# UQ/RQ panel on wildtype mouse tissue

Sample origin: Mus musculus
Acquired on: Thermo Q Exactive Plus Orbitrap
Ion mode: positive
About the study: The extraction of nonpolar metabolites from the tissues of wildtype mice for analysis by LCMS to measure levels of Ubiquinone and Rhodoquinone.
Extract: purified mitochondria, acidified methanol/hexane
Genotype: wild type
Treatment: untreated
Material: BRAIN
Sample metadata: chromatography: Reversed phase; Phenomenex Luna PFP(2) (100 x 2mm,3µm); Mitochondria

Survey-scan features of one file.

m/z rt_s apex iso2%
951.800 321 3.9e4 -
942.771 321 3.5e4 -
702.658 321 2.4e4 -
923.808 321 2.3e4 -
955.743 322 5.1e4 -
848.276 322 3.0e4 81
862.791 322 2.6e4 -
642.608 322 2.4e4 -
778.729 322 2.3e4 -
681.663 322 2.4e4 -
676.663 323 8.0e4 -
611.621 323 4.2e4 -
851.675 323 3.5e4 -
658.647 323 4.6e4 -
774.591 323 3.1e4 -
635.461 323 2.9e4 -
943.276 323 2.5e4 -
744.570 323 2.4e4 -
804.266 324 7.1e4 64
644.496 324 5.6e4 -
820.601 324 4.6e4 -
819.609 324 4.2e4 -
824.706 324 3.2e4 -
863.622 324 2.2e4 -
804.625 325 5.9e4 -
810.555 325 5.1e4 -
776.577 325 3.0e4 -
803.635 325 1.1e5 -
705.131 325 4.0e4 58
723.503 325 2.7e4 -
610.610 326 9.0e4 -
840.706 326 3.5e4 -
888.783 326 2.9e4 -
964.702 326 2.7e4 -
733.543 326 2.2e4 -
978.843 326 7.8e4 -
983.794 326 5.7e4 -
839.664 326 3.3e4 -
762.581 326 2.9e4 -
605.619 326 2.6e4 -
806.563 326 2.4e4 -
690.528 326 2.4e4 -
957.772 327 9.6e4 -
958.767 327 9.4e4 -
843.709 328 8.1e4 30
726.594 328 7.6e4 17
949.748 328 6.0e4 -
796.655 328 4.9e4 -
729.561 328 4.5e4 -
865.671 328 4.4e4 -
886.752 328 1.0e5 -
926.796 328 1.0e5 -
923.748 328 9.6e4 -
912.765 328 7.8e4 -
931.762 328 7.8e4 -
920.800 328 5.9e4 -
898.744 328 5.8e4 -
730.565 328 5.5e4 -
860.743 328 5.4e4 -
800.691 328 5.2e4 -
672.629 328 5.2e4 21
890.792 328 5.2e4 -
819.599 328 4.8e4 -
855.752 328 4.1e4 -
922.746 328 3.1e4 -
817.707 328 2.9e4 -
818.473 328 2.9e4 -
746.548 328 2.4e4 -
775.574 328 2.3e4 -
784.570 328 2.2e4 -
610.616 329 9.0e4 -
891.688 329 7.0e4 -
852.730 329 6.1e4 47
866.741 329 5.5e4 -
930.773 329 4.9e4 -
855.743 329 4.8e4 -
959.770 329 4.4e4 -
864.782 329 3.9e4 -
716.553 329 3.6e4 -
940.802 329 3.4e4 -
710.503 329 2.6e4 -
863.611 329 2.3e4 -
935.699 329 2.2e4 -
904.764 330 6.3e4 -
829.706 330 5.7e4 -
826.715 330 5.2e4 -
635.464 330 3.5e4 -
916.808 330 3.2e4 -
658.633 330 3.0e4 -
830.731 330 2.8e4 -
911.713 330 2.7e4 -
874.776 330 2.4e4 -
659.641 330 2.4e4 -
878.752 330 6.5e4 -
883.691 330 4.8e4 -
800.703 330 4.8e4 -
614.482 330 3.7e4 -
776.572 330 3.3e4 -
857.705 330 2.9e4 -
669.623 330 2.5e4 -
